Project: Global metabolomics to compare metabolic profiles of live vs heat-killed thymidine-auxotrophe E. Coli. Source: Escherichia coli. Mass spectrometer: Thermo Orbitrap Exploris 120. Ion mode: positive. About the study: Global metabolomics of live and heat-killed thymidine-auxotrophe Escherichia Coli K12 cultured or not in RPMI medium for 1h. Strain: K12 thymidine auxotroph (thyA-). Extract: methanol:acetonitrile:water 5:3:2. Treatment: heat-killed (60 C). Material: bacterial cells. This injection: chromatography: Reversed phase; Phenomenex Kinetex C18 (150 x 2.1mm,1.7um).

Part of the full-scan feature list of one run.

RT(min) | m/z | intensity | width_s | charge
2.80 | 642.437 | 1.0e6 | 4 | -
2.81 | 111.020 | 7.9e6 | 3 | 1
2.81 | 110.020 | 1.8e6 | 8 | -
2.83 | 112.018 | 2.7e6 | 1 | -
2.83 | 184.986 | 2.1e6 | 62 | -
2.83 | 153.139 | 1.2e6 | 18 | -
2.83 | 99.512 | 9.9e5 | 35 | -
2.86 | 110.020 | 2.0e6 | 5 | -
2.86 | 111.020 | 7.2e6 | 6 | -
2.87 | 99.056 | 1.0e6 | 3 | -
2.88 | 146.980 | 2.1e6 | 15 | -
2.88 | 130.159 | 1.9e6 | 23 | -
2.88 | 102.128 | 1.4e6 | 15 | -
2.91 | 112.018 | 2.8e6 | 4 | -
2.91 | 113.071 | 1.1e6 | 2 | -
2.91 | 111.020 | 6.5e6 | 1 | -
2.91 | 99.055 | 1.0e6 | 2 | -
2.92 | 110.020 | 1.4e6 | 6 | 1
2.92 | 111.020 | 6.8e6 | 2 | 1
2.92 | 144.982 | 4.1e6 | 2 | -
2.96 | 112.018 | 2.3e6 | 1 | -
2.96 | 124.087 | 2.4e6 | 8 | -
2.96 | 83.061 | 1.8e6 | 8 | -
2.96 | 113.071 | 1.2e6 | 8 | -
2.98 | 690.507 | 4.1e6 | 21 | 1
3.02 | 112.018 | 2.3e6 | 2 | -
3.02 | 111.020 | 6.1e6 | 2 | -
3.03 | 130.159 | 1.7e6 | 7 | -
3.05 | 112.018 | 2.2e6 | 3 | -
3.05 | 102.128 | 1.3e6 | 8 | -
3.05 | 712.489 | 1.5e6 | 20 | 1
3.06 | 111.020 | 5.1e6 | 1 | -
3.06 | 130.159 | 1.5e6 | 2 | -
3.07 | 111.020 | 5.2e6 | 1 | -
3.08 | 112.018 | 1.8e6 | 3 | -
3.09 | 111.020 | 4.7e6 | 1 | -
3.10 | 111.020 | 4.9e6 | 1 | -
3.11 | 85.076 | 2.4e6 | 1 | -
3.11 | 124.087 | 2.4e6 | 2 | -
3.11 | 113.071 | 1.1e6 | 14 | -
3.12 | 146.980 | 2.1e6 | 15 | -
3.12 | 74.096 | 1.2e6 | 7 | 1
3.12 | 111.020 | 5.3e6 | 6 | -
3.14 | 81.045 | 1.8e6 | 33 | -
3.15 | 112.018 | 2.1e6 | 2 | -
3.16 | 202.078 | 1.1e6 | 37 | -
3.18 | 537.395 | 4.9e6 | 12 | 1
3.22 | 124.087 | 3.1e6 | 2 | -
3.24 | 111.020 | 5.1e6 | 3 | -
3.24 | 112.018 | 1.9e6 | 4 | -
3.24 | 409.183 | 1.5e6 | 2 | 1
3.24 | 74.096 | 1.3e6 | 3 | -
3.25 | 99.055 | 1.0e6 | 2 | -
3.28 | 112.018 | 1.8e6 | 2 | -
3.29 | 99.055 | 1.2e6 | 2 | -
3.33 | 112.018 | 1.9e6 | 2 | -
3.35 | 124.087 | 3.0e6 | 3 | -
3.35 | 85.076 | 2.3e6 | 2 | -
3.36 | 732.415 | 1.7e6 | 2 | 1
3.37 | 111.020 | 4.5e6 | 1 | -
3.38 | 111.020 | 4.1e6 | 1 | -
3.38 | 113.071 | 1.2e6 | 4 | -
3.39 | 85.076 | 3.0e6 | 3 | -
3.39 | 83.061 | 1.9e6 | 8 | 1
3.39 | 99.055 | 1.3e6 | 2 | -
3.39 | 124.087 | 2.9e6 | 2 | -
3.40 | 124.087 | 2.7e6 | 1 | -
3.41 | 99.055 | 1.1e6 | 1 | -
3.42 | 184.986 | 1.9e6 | 3 | -
3.42 | 111.020 | 4.4e6 | 2 | -
3.43 | 124.087 | 2.4e6 | 2 | -
3.44 | 112.018 | 1.6e6 | 2 | -
3.45 | 124.087 | 3.4e6 | 4 | 1
3.46 | 85.076 | 2.8e6 | 6 | -
3.46 | 99.055 | 1.5e6 | 3 | 1
3.46 | 113.071 | 1.3e6 | 4 | -
3.47 | 112.018 | 1.8e6 | 2 | -
3.47 | 202.078 | 1.0e6 | 4 | -
3.48 | 111.020 | 4.8e6 | 3 | -
3.50 | 184.986 | 2.1e6 | 5 | -
3.50 | 112.018 | 2.0e6 | 6 | -
3.50 | 69.045 | 1.6e6 | 9 | -
3.50 | 74.096 | 1.4e6 | 9 | -
3.50 | 150.128 | 1.4e6 | 8 | -
3.53 | 111.020 | 4.9e6 | 2 | -
3.53 | 83.061 | 1.6e6 | 2 | -
3.54 | 124.087 | 3.1e6 | 3 | -
3.54 | 81.045 | 2.1e6 | 5 | 1
3.54 | 99.055 | 1.5e6 | 5 | 1
3.54 | 83.061 | 1.9e6 | 5 | -
3.55 | 536.166 | 3.4e6 | 6 | 1
3.56 | 111.020 | 4.8e6 | 2 | -
3.57 | 144.982 | 3.2e6 | 2 | -
3.60 | 111.020 | 4.9e6 | 3 | -
3.60 | 112.018 | 1.9e6 | 2 | -
3.61 | 124.087 | 3.2e6 | 5 | -
3.62 | 112.018 | 1.5e6 | 2 | -
3.64 | 102.128 | 2.1e6 | 34 | -
3.65 | 130.159 | 3.2e6 | 35 | -
3.65 | 113.071 | 1.2e6 | 2 | -
3.65 | 88.112 | 1.1e6 | 12 | -
3.65 | 90.977 | 1.1e6 | 4 | -
3.65 | 69.045 | 2.0e6 | 9 | -
3.65 | 74.096 | 1.5e6 | 5 | -
3.66 | 144.982 | 4.2e6 | 2 | -
3.67 | 158.964 | 1.2e6 | 3 | 1
3.67 | 99.055 | 1.1e6 | 1 | -
3.68 | 130.159 | 5.3e6 | 3 | 1
3.68 | 102.128 | 4.3e6 | 4 | 1
3.68 | 158.964 | 1.4e6 | 2 | 1
3.68 | 122.097 | 1.0e6 | 8 | 1
3.69 | 88.112 | 2.1e6 | 3 | 1
3.69 | 213.142 | 1.2e6 | 52 | 1
3.69 | 144.982 | 6.5e6 | 4 | 1
3.69 | 226.951 | 4.2e6 | 4 | 1
3.69 | 69.045 | 3.1e6 | 2 | 1
3.69 | 153.139 | 2.3e6 | 19 | 1
3.69 | 150.128 | 1.8e6 | 9 | 1
3.69 | 74.096 | 1.8e6 | 2 | -
3.69 | 216.923 | 1.5e6 | 4 | 1
3.69 | 90.977 | 1.5e6 | 3 | -
3.69 | 362.926 | 9.9e5 | 4 | 1
3.70 | 762.626 | 1.1e6 | 6 | 1
3.70 | 112.018 | 2.7e6 | 1 | -
3.70 | 736.631 | 1.3e6 | 7 | 1
3.71 | 85.076 | 3.3e6 | 1 | 1
3.71 | 740.644 | 2.8e6 | 7 | 1
3.71 | 738.637 | 2.3e6 | 7 | 1
3.71 | 83.061 | 2.2e6 | 2 | -
3.71 | 718.539 | 1.3e6 | 6 | 1
3.71 | 113.071 | 1.2e6 | 5 | -
3.71 | 90.507 | 1.0e6 | 1 | -
3.72 | 99.512 | 4.1e6 | 1 | -
3.72 | 393.298 | 7.8e6 | 2 | 1
3.72 | 110.020 | 4.3e6 | 1 | -
3.72 | 82.537 | 2.2e6 | 1 | -
3.73 | 100.510 | 5.5e6 | 1 | -
3.73 | 223.988 | 5.1e6 | 6 | 1
3.73 | 371.316 | 1.6e6 | 2 | 1
3.73 | 73.532 | 1.4e6 | 1 | -
3.73 | 112.018 | 3.9e7 | 2 | -
3.73 | 94.045 | 9.8e6 | 2 | -
3.73 | 102.034 | 9.3e6 | 1 | -
3.73 | 89.507 | 6.4e6 | 1 | -
3.73 | 82.537 | 4.0e6 | 2 | -
3.73 | 109.522 | 3.3e6 | 1 | -
3.73 | 124.087 | 2.6e6 | 1 | -
3.73 | 156.991 | 2.1e6 | 1 | -
3.73 | 167.013 | 1.9e6 | 1 | -
3.73 | 151.035 | 1.5e6 | 2 | 1
3.73 | 95.044 | 1.1e6 | 2 | -
3.74 | 98.512 | 1.1e7 | 1 | -
3.74 | 143.959 | 1.5e6 | 3 | -
3.74 | 184.986 | 2.4e7 | 2 | 1
3.74 | 112.518 | 2.8e6 | 3 | -
3.74 | 174.957 | 1.1e6 | 2 | -
3.74 | 111.020 | 1.5e8 | 1 | 1
3.74 | 90.507 | 1.7e7 | 3 | -
3.74 | 111.522 | 1.4e7 | 3 | -
3.74 | 139.988 | 1.2e7 | 3 | 1
3.74 | 207.018 | 9.3e6 | 3 | 1
3.74 | 100.510 | 9.2e6 | 1 | -
3.74 | 132.531 | 8.4e6 | 2 | -
3.74 | 91.505 | 6.1e6 | 2 | -
3.74 | 111.519 | 5.4e6 | 2 | 1
3.74 | 112.520 | 5.4e6 | 3 | -
3.74 | 130.533 | 4.5e6 | 2 | -
3.74 | 165.991 | 3.4e6 | 2 | 1
3.74 | 140.996 | 2.4e6 | 2 | -
3.74 | 114.017 | 2.4e6 | 3 | -
3.74 | 132.035 | 2.3e6 | 3 | -
3.74 | 184.001 | 2.0e6 | 2 | 1
3.74 | 159.969 | 1.8e6 | 1 | -
3.74 | 73.532 | 1.7e6 | 1 | -
3.74 | 100.011 | 1.4e6 | 3 | -
3.74 | 188.979 | 1.2e6 | 3 | -
3.74 | 289.889 | 1.2e6 | 2 | -
3.74 | 133.530 | 1.2e6 | 2 | -
3.75 | 98.512 | 4.6e7 | 1 | -
3.75 | 89.507 | 4.3e7 | 1 | -
3.75 | 102.034 | 2.6e7 | 1 | -
3.75 | 99.512 | 2.4e7 | 2 | -
3.75 | 131.534 | 2.1e7 | 3 | -
3.75 | 154.990 | 2.1e7 | 1 | -
3.75 | 90.526 | 9.9e6 | 2 | -
3.75 | 109.023 | 6.2e6 | 1 | -
3.75 | 109.522 | 5.7e6 | 2 | -
3.75 | 122.547 | 4.6e6 | 2 | -
3.75 | 167.013 | 4.2e6 | 2 | 1
3.75 | 125.986 | 3.2e6 | 3 | -
3.75 | 98.014 | 2.1e6 | 2 | -
3.75 | 115.964 | 2.1e6 | 3 | -
3.75 | 89.008 | 2.1e6 | 2 | -
3.75 | 226.012 | 1.8e6 | 3 | 1
3.75 | 130.522 | 1.7e6 | 1 | -
3.75 | 181.988 | 1.7e6 | 2 | -
3.75 | 102.536 | 1.6e6 | 3 | -
3.75 | 119.014 | 1.5e6 | 1 | -
3.75 | 101.509 | 1.4e6 | 2 | -
3.75 | 100.014 | 1.2e6 | 3 | -
